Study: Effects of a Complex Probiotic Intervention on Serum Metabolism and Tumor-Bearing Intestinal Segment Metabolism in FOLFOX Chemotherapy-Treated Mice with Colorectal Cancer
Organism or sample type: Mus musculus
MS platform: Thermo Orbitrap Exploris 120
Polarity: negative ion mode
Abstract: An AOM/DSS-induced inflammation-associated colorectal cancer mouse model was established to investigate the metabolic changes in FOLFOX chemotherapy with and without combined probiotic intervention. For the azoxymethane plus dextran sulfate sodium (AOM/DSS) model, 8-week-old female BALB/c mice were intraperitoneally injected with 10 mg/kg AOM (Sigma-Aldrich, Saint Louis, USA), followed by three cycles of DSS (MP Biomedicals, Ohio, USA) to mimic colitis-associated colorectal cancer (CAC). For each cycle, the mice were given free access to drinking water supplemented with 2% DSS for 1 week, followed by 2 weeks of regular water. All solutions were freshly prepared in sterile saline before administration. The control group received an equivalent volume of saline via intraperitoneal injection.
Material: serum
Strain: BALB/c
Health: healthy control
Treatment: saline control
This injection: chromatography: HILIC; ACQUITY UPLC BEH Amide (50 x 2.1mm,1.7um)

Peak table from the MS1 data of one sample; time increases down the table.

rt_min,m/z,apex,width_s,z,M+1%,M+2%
0.62,565.444,5.0e5,5,-,-,-
0.62,364.178,3.1e5,5,-,-,-
0.62,109.040,2.8e5,5,-,-,-
0.63,325.004,5.0e5,4,-,-,-
0.63,92.288,3.2e5,3,-,-,-
0.64,799.557,1.2e6,5,-,-,-
0.64,163.025,1.2e6,3,-,-,-
0.64,127.948,9.9e5,11,-,-,-
0.64,696.493,5.5e5,3,-,-,-
0.64,817.495,5.2e5,3,-,-,-
0.64,931.608,5.0e5,5,-,-,-
0.65,473.362,1.8e6,7,-,-,-
0.65,521.419,1.8e6,9,1,40,-
0.65,784.618,1.6e6,3,1,42,-
0.65,161.998,1.5e6,3,-,-,-
0.65,906.606,1.5e6,3,1,50,-
0.65,266.138,1.4e6,4,-,-,-
0.65,151.039,1.4e6,7,-,-,-
0.65,389.268,1.4e6,4,-,-,-
0.65,142.060,1.4e6,3,-,-,-
0.65,80.951,1.3e6,3,-,-,-
0.65,147.011,1.2e6,9,-,-,-
0.65,471.346,1.2e6,4,-,-,-
0.65,770.565,1.2e6,4,-,-,-
0.65,239.128,1.1e6,4,-,-,-
0.65,82.504,9.6e5,3,-,-,-
0.65,712.525,8.9e5,2,-,-,-
0.65,166.050,8.4e5,5,-,-,-
0.65,904.588,8.2e5,3,-,-,-
0.65,88.064,8.1e5,5,-,-,-
0.65,491.372,8.1e5,5,-,-,-
0.65,287.006,7.6e5,5,-,-,-
0.65,241.071,7.0e5,9,-,-,-
0.65,517.387,6.9e5,8,-,-,-
0.65,80.727,6.8e5,4,-,-,-
0.65,876.556,6.5e5,4,-,-,-
0.65,77.836,6.1e5,3,-,-,-
0.65,85.171,5.9e5,3,-,-,-
0.65,417.299,5.4e5,12,-,-,-
0.65,86.024,5.1e5,5,-,-,-
0.65,175.024,4.8e5,9,-,-,-
0.65,77.612,4.8e5,3,-,-,-
0.65,277.143,4.8e5,4,-,-,-
0.65,248.128,4.7e5,4,-,-,-
0.65,199.133,4.3e5,5,-,-,-
0.65,489.356,4.2e5,9,-,-,-
0.65,944.587,4.0e5,5,-,-,-
0.65,772.577,4.0e5,3,-,-,-
0.65,365.268,3.4e5,6,-,-,-
0.65,254.175,3.4e5,6,-,-,-
0.65,199.060,3.3e5,3,-,-,-
0.65,98.024,3.2e5,7,-,-,-
0.65,112.015,2.8e5,11,-,-,-
0.66,366.118,1.7e6,3,-,-,-
0.66,287.221,1.7e6,3,-,-,-
0.66,283.190,1.3e6,5,1,26,-
0.66,351.216,1.1e6,5,-,-,-
0.66,507.221,1.0e6,4,1,34,-
0.66,214.144,9.9e5,5,-,-,-
0.66,253.216,9.7e5,4,-,-,-
0.66,512.267,9.0e5,7,-,-,-
0.66,147.044,8.9e5,4,-,-,-
0.66,795.547,8.4e5,5,1,30,-
0.66,107.050,8.2e5,5,-,-,-
0.66,281.174,8.1e5,7,-,-,-
0.66,252.159,8.0e5,4,-,-,-
0.66,145.050,7.8e5,8,-,-,-
0.66,461.327,7.4e5,5,-,-,-
0.66,407.278,7.1e5,4,-,-,-
0.66,493.388,6.9e5,8,1,39,-
0.66,329.232,6.6e5,5,-,-,-
0.66,523.434,6.5e5,7,-,-,-
0.66,299.221,6.5e5,2,-,-,-
0.66,153.019,6.3e5,5,-,-,-
0.66,435.346,6.0e5,5,-,-,-
0.66,349.200,5.9e5,11,-,-,-
0.66,920.580,5.9e5,5,-,-,-
0.66,297.206,5.8e5,5,-,-,-
0.66,90.950,5.6e5,5,-,-,-
0.66,132.074,5.5e5,7,-,-,-
0.66,545.418,5.3e5,4,-,-,-
0.66,76.970,5.1e5,6,-,-,-
0.66,359.185,4.8e5,3,-,-,-
0.66,381.190,4.8e5,3,-,-,-
0.66,269.174,4.7e5,5,-,-,-
0.66,973.661,4.6e5,3,-,-,-
0.66,250.093,4.5e5,5,-,-,-
0.66,567.315,4.2e5,4,-,-,-
0.66,269.247,4.2e5,4,-,-,-
0.66,103.040,3.9e5,9,-,-,-
0.66,589.445,3.6e5,8,-,-,-
0.66,242.056,3.6e5,6,-,-,-
0.66,855.500,3.5e5,8,-,-,-
0.66,548.438,3.5e5,6,-,-,-
0.66,902.568,3.5e5,7,-,-,-
0.66,88.175,3.4e5,4,-,-,-
0.66,607.455,3.3e5,5,-,-,-
0.66,635.377,3.2e5,3,-,-,-
0.66,495.403,3.2e5,5,-,-,-
0.66,157.123,3.1e5,5,-,-,-
